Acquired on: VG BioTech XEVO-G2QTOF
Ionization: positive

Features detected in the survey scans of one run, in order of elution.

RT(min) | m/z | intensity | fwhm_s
1.95 | 256.153 | 5.8e2 | 7
1.95 | 619.222 | 4.7e2 | 6
1.95 | 140.106 | 3.4e2 | 8
1.95 | 128.110 | 1.9e2 | 5
1.95 | 113.964 | 1.6e2 | 10
1.95 | 408.003 | 1.4e2 | 4
1.96 | 462.645 | 2.9e2 | 5
1.96 | 178.086 | 2.6e2 | 5
1.96 | 375.177 | 7.3e2 | 2
1.96 | 273.105 | 4.5e2 | 7
1.97 | 170.084 | 2.2e2 | 4
1.97 | 183.061 | 2.0e2 | 5
1.97 | 140.034 | 1.3e2 | 4
1.98 | 184.064 | 2.4e2 | 3
1.98 | 197.081 | 6.6e2 | 4
1.98 | 273.115 | 5.2e2 | 4
1.98 | 128.950 | 3.0e2 | 6
1.98 | 131.069 | 1.9e2 | 9
1.98 | 349.089 | 1.5e2 | 3
1.98 | 143.068 | 1.3e2 | 4
2.01 | 163.039 | 6.8e2 | 5
2.01 | 211.060 | 6.6e2 | 5
2.01 | 165.055 | 3.3e2 | 6
2.01 | 552.180 | 2.6e2 | 7
2.01 | 182.990 | 1.8e2 | 6
2.02 | 130.967 | 4.2e2 | 6
2.02 | 181.095 | 3.3e2 | 6
2.02 | 182.079 | 2.1e2 | 5
2.02 | 137.057 | 1.9e2 | 7
2.02 | 193.065 | 1.6e2 | 3
2.02 | 174.048 | 1.4e2 | 10
2.02 | 110.021 | 1.3e2 | 4
2.02 | 169.095 | 1.3e2 | 5
2.02 | 163.036 | 3.7e2 | 5
2.02 | 212.092 | 1.6e2 | 5
2.02 | 98.984 | 1.3e2 | 5
2.03 | 352.141 | 2.3e2 | 6
2.03 | 166.086 | 2.1e2 | 3
2.03 | 101.021 | 1.4e2 | 6
2.04 | 353.131 | 5.1e2 | 3
2.04 | 150.126 | 3.8e2 | 2
2.04 | 113.059 | 1.8e2 | 6
2.05 | 319.049 | 2.2e2 | 3
2.05 | 145.046 | 1.6e2 | 3
2.05 | 355.095 | 1.6e2 | 4
2.05 | 148.060 | 1.5e2 | 3
2.05 | 184.984 | 1.4e2 | 6
2.05 | 371.146 | 6.4e2 | 4
2.05 | 209.091 | 5.6e2 | 3
2.05 | 303.087 | 5.4e2 | 3
2.05 | 432.220 | 5.0e2 | 2
2.05 | 230.103 | 3.3e2 | 2
2.05 | 318.041 | 2.7e2 | 2
2.05 | 84.044 | 1.9e2 | 3
2.05 | 605.242 | 1.9e2 | 4
2.05 | 238.110 | 1.8e2 | 4
2.05 | 119.048 | 1.5e2 | 3
2.06 | 169.104 | 6.6e2 | 3
2.06 | 319.053 | 1.5e2 | 4
2.06 | 400.153 | 1.4e2 | 2
2.07 | 130.008 | 1.9e2 | 5
2.07 | 399.070 | 1.9e2 | 6
2.07 | 183.113 | 1.8e2 | 2
2.07 | 180.104 | 1.8e2 | 1
2.07 | 144.065 | 1.3e2 | 4
2.07 | 229.103 | 2.3e2 | 3
2.08 | 141.959 | 3.3e2 | 12
2.08 | 119.034 | 3.1e2 | 3
2.08 | 605.229 | 2.5e2 | 2
2.08 | 172.144 | 2.1e2 | 2
2.08 | 186.955 | 1.7e2 | 3
2.08 | 113.961 | 1.3e2 | 4
2.08 | 206.103 | 2.5e2 | 4
2.09 | 130.966 | 4.3e2 | 7
2.09 | 209.087 | 4.1e2 | 2
2.09 | 143.030 | 3.4e2 | 4
2.09 | 171.995 | 1.9e2 | 2
2.09 | 166.077 | 1.7e2 | 3
2.09 | 149.021 | 1.4e2 | 2
2.09 | 98.985 | 1.3e2 | 7
2.09 | 281.118 | 2.0e2 | 2
2.10 | 180.099 | 5.7e2 | 3
2.10 | 169.979 | 1.6e2 | 3
2.10 | 200.088 | 1.6e2 | 3
2.10 | 171.991 | 1.5e2 | 4
2.10 | 400.146 | 2.2e2 | 3
2.10 | 185.135 | 1.9e2 | 2
2.10 | 150.093 | 1.5e2 | 2
2.11 | 202.954 | 3.2e2 | 2
2.11 | 128.952 | 3.0e2 | 1
2.11 | 153.058 | 1.8e2 | 4
2.11 | 386.146 | 1.3e2 | 2
2.11 | 184.133 | 5.8e2 | 4
2.11 | 281.114 | 4.2e2 | 3
2.12 | 448.219 | 1.4e2 | 2
2.12 | 110.020 | 1.3e2 | 4
2.12 | 306.160 | 1.9e2 | 2
2.12 | 393.223 | 4.9e2 | 2
2.12 | 153.054 | 3.9e2 | 5
2.12 | 352.232 | 3.5e2 | 4
2.12 | 125.061 | 1.9e2 | 1
2.13 | 393.212 | 2.2e2 | 4
2.13 | 300.140 | 1.9e2 | 4
2.13 | 180.105 | 1.9e2 | 3
2.13 | 288.108 | 1.7e2 | 4
2.13 | 286.138 | 1.6e2 | 2
2.13 | 111.020 | 1.5e2 | 5
2.13 | 182.988 | 1.5e2 | 3
2.14 | 182.118 | 3.4e2 | 3
2.14 | 129.019 | 2.3e2 | 3
2.14 | 113.060 | 2.0e2 | 3
2.14 | 155.035 | 1.3e2 | 3
2.16 | 249.126 | 2.7e2 | 5
2.17 | 142.125 | 2.4e2 | 3
2.17 | 190.109 | 2.4e2 | 3
2.17 | 354.249 | 1.6e2 | 3
2.17 | 127.070 | 1.5e2 | 4
2.17 | 370.243 | 6.9e2 | 3
2.17 | 145.050 | 1.9e2 | 3
2.18 | 355.102 | 4.8e2 | 2
2.18 | 169.976 | 2.6e2 | 1
2.18 | 350.090 | 1.9e2 | 4
2.18 | 111.043 | 1.7e2 | 3
2.18 | 158.000 | 4.1e2 | 1
2.18 | 153.127 | 2.1e2 | 1
2.18 | 157.049 | 1.5e2 | 8
2.18 | 193.065 | 1.5e2 | 1
2.18 | 443.167 | 2.2e2 | 2
2.19 | 88.109 | 3.1e2 | 1
2.19 | 143.037 | 3.0e2 | 3
2.19 | 113.059 | 1.9e2 | 1
2.19 | 161.045 | 1.5e2 | 2
2.19 | 121.069 | 1.5e2 | 2
2.20 | 151.074 | 2.6e2 | 4
2.20 | 106.065 | 1.7e2 | 2
2.21 | 217.035 | 1.4e2 | 3
2.21 | 182.985 | 2.7e2 | 4
2.22 | 252.144 | 3.4e2 | 2
2.22 | 130.965 | 5.3e2 | 8
2.22 | 400.148 | 4.1e2 | 2
2.22 | 202.951 | 3.6e2 | 8
2.22 | 171.993 | 2.5e2 | 2
2.22 | 145.048 | 1.3e2 | 2
2.22 | 188.092 | 1.3e2 | 3
2.23 | 158.080 | 4.6e2 | 3
2.23 | 371.146 | 2.1e2 | 2
2.23 | 189.022 | 1.4e2 | 2
2.23 | 84.044 | 3.7e2 | 3
2.23 | 138.054 | 2.2e2 | 4
2.24 | 373.202 | 1.8e2 | 1
2.24 | 355.187 | 1.6e2 | 4
2.24 | 128.104 | 1.5e2 | 4
2.24 | 374.199 | 1.5e2 | 1
2.24 | 363.636 | 1.3e2 | 2
2.24 | 188.125 | 1.5e2 | 2
2.24 | 169.980 | 1.8e2 | 6
2.24 | 116.071 | 1.7e2 | 5
2.24 | 558.126 | 1.5e2 | 4
2.24 | 190.140 | 1.5e2 | 5
2.24 | 159.067 | 1.5e2 | 1
2.25 | 84.041 | 1.6e2 | 2
2.25 | 167.070 | 4.2e2 | 3
2.25 | 304.107 | 4.2e2 | 3
2.25 | 130.008 | 2.1e2 | 10
2.25 | 207.111 | 1.3e2 | 2
2.26 | 304.103 | 4.7e2 | 2
2.26 | 158.003 | 4.6e2 | 5
2.26 | 209.092 | 2.7e2 | 3
2.26 | 182.985 | 2.2e2 | 2
2.26 | 202.948 | 2.0e2 | 2
2.26 | 113.965 | 1.9e2 | 2
2.26 | 205.072 | 1.6e2 | 2
2.26 | 289.086 | 1.4e2 | 4
2.26 | 454.139 | 1.4e2 | 6
2.26 | 158.964 | 7.0e2 | 5
2.26 | 127.038 | 3.6e2 | 4
2.26 | 153.052 | 1.6e2 | 3
2.26 | 363.141 | 1.5e2 | 1
2.26 | 182.083 | 1.5e2 | 2
2.27 | 192.065 | 3.0e2 | 2
2.27 | 130.050 | 1.5e2 | 6
2.27 | 512.205 | 3.3e2 | 3
2.27 | 193.074 | 1.4e2 | 5
2.28 | 542.230 | 3.4e2 | 4
2.28 | 142.123 | 3.2e2 | 5
2.28 | 528.171 | 2.7e2 | 4
2.28 | 195.113 | 1.3e2 | 2
2.28 | 150.091 | 7.2e2 | 4
2.28 | 121.064 | 5.0e2 | 6
2.28 | 131.049 | 4.8e2 | 3
2.28 | 603.202 | 2.3e2 | 3
2.28 | 171.031 | 2.0e2 | 5
2.29 | 149.060 | 5.9e2 | 5
2.29 | 163.038 | 4.0e2 | 5
2.29 | 183.062 | 3.6e2 | 6
2.29 | 304.141 | 2.9e2 | 3
2.29 | 186.955 | 2.8e2 | 3
2.29 | 138.090 | 2.7e2 | 3
2.29 | 158.070 | 1.8e2 | 4
2.30 | 206.051 | 4.4e2 | 5
